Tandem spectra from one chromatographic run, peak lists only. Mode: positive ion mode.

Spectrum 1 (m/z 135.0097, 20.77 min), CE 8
+++, >40%: 135.010 | ++, 10-40%: 107.013	104.998

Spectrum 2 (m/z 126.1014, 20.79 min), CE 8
+++, >40%: 126.102 | +, <10%: 109.076	104.998

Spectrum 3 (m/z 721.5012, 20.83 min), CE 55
+++, >40%: 719.946	495.264	479.180	383.140	343.007	285.232	225.167	200.027	179.037	154.877

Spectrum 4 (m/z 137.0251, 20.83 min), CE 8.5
+++, >40%: 137.026 | ++, 10-40%: 121.042	120.993	119.015 | +, <10%: 119.031	112.036	110.079	109.009	107.013

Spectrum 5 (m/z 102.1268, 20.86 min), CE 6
+++, >40%: 102.126 | +, <10%: 102.088	102.053	101.104	101.077

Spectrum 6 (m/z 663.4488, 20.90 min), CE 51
+++, >40%: 439.200	383.137	327.073 | ++, 10-40%: 495.258	147.114 | +, <10%: 467.335	307.105	266.101	251.048	136.060

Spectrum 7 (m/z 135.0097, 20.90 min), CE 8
+++, >40%: 135.009 | ++, 10-40%: 104.999 | +, <10%: 119.016	107.067	107.016

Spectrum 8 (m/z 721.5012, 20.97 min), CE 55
+++, >40%: 703.383	495.261	439.196	383.147	179.039	163.113	147.114	119.015	109.099	101.056

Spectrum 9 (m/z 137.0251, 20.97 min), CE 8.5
+++, >40%: 137.025 | ++, 10-40%: 119.013 | +, <10%: 135.088	111.091	108.017

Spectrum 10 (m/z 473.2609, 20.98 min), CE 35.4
+++, >40%: 419.932	223.974 | ++, 10-40%: 446.944	196.964 | +, <10%: 228.203	216.120

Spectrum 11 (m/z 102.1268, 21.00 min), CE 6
+++, >40%: 102.126 | +, <10%: 102.092	101.103

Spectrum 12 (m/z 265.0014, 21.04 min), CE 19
+++, >40%: 223.975 | ++, 10-40%: 196.964 | +, <10%: 265.001	237.988

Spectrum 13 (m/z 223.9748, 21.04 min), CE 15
+++, >40%: 177.073	166.096	121.053 | ++, 10-40%: 196.960	194.067	154.142	154.093	147.117	140.115	107.081

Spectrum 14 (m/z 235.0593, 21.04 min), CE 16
+++, >40%: 235.058 | ++, 10-40%: 217.047	186.183	160.131	159.043	151.086	138.098	135.009	129.057 | +, <10%: 116.995

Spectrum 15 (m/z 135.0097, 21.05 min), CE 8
+++, >40%: 135.010 | ++, 10-40%: 105.001 | +, <10%: 107.015

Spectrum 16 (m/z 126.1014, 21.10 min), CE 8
+++, >40%: 126.101 | +, <10%: 111.053

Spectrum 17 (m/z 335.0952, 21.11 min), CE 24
+++, >40%: 219.012 | ++, 10-40%: 265.119	261.058	245.029	201.003	194.976	190.981	164.965	159.046	138.951

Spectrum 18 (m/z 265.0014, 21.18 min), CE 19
+++, >40%: 223.975 | ++, 10-40%: 196.964 | +, <10%: 265.003

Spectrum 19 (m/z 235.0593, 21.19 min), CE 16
+++, >40%: 235.058 | ++, 10-40%: 102.089 | +, <10%: 217.047	207.116	186.178	162.985	162.026	160.130	159.047	143.035

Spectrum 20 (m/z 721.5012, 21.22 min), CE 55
+++, >40%: 718.806	439.199	239.142	233.152	181.036	160.117	135.116	127.085 | ++, 10-40%: 177.161	108.086

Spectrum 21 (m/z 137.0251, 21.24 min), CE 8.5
+++, >40%: 137.025 | +, <10%: 121.103	120.047	117.999	112.084

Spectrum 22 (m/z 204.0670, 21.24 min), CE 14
+++, >40%: 204.067	159.046	131.014	103.020 | ++, 10-40%: 160.047	148.042	147.047	141.035	133.031 | +, <10%: 101.001

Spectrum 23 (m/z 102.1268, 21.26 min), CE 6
+++, >40%: 102.127 | +, <10%: 101.073

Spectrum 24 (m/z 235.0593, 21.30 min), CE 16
+++, >40%: 235.058 | ++, 10-40%: 220.002	164.964	123.955 | +, <10%: 194.092	193.031	150.065	146.083	138.948	129.055

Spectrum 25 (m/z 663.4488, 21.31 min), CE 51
+++, >40%: 495.261	439.199	383.136 | ++, 10-40%: 327.075	307.105	251.044	136.060 | +, <10%: 186.159	147.110	128.088

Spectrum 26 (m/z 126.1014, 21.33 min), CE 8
+++, >40%: 126.101 | +, <10%: 126.043	125.106	125.075

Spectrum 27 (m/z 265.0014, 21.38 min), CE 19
+++, >40%: 223.974 | ++, 10-40%: 196.965 | +, <10%: 237.991	166.095	157.087	148.083

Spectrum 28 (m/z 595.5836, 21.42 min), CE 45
+++, >40%: 310.308 | ++, 10-40%: 311.312 | +, <10%: 338.338	309.322	266.102	177.163	143.079	133.099	115.082	109.102

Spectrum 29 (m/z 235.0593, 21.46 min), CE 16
+++, >40%: 235.059 | +, <10%: 217.047	186.183	166.094	150.101	135.010	129.058	126.089	122.953	102.088

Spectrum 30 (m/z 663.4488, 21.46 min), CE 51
+++, >40%: 439.200	383.137 | ++, 10-40%: 495.263	327.075	307.108	136.060 | +, <10%: 551.315	251.044	208.096	183.003

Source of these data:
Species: Homo sapiens
Acquired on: Agilent 6550 QTOF
Method: HILIC positive mode
Clinical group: unexplained infertility
Material: follicular fluid
Sample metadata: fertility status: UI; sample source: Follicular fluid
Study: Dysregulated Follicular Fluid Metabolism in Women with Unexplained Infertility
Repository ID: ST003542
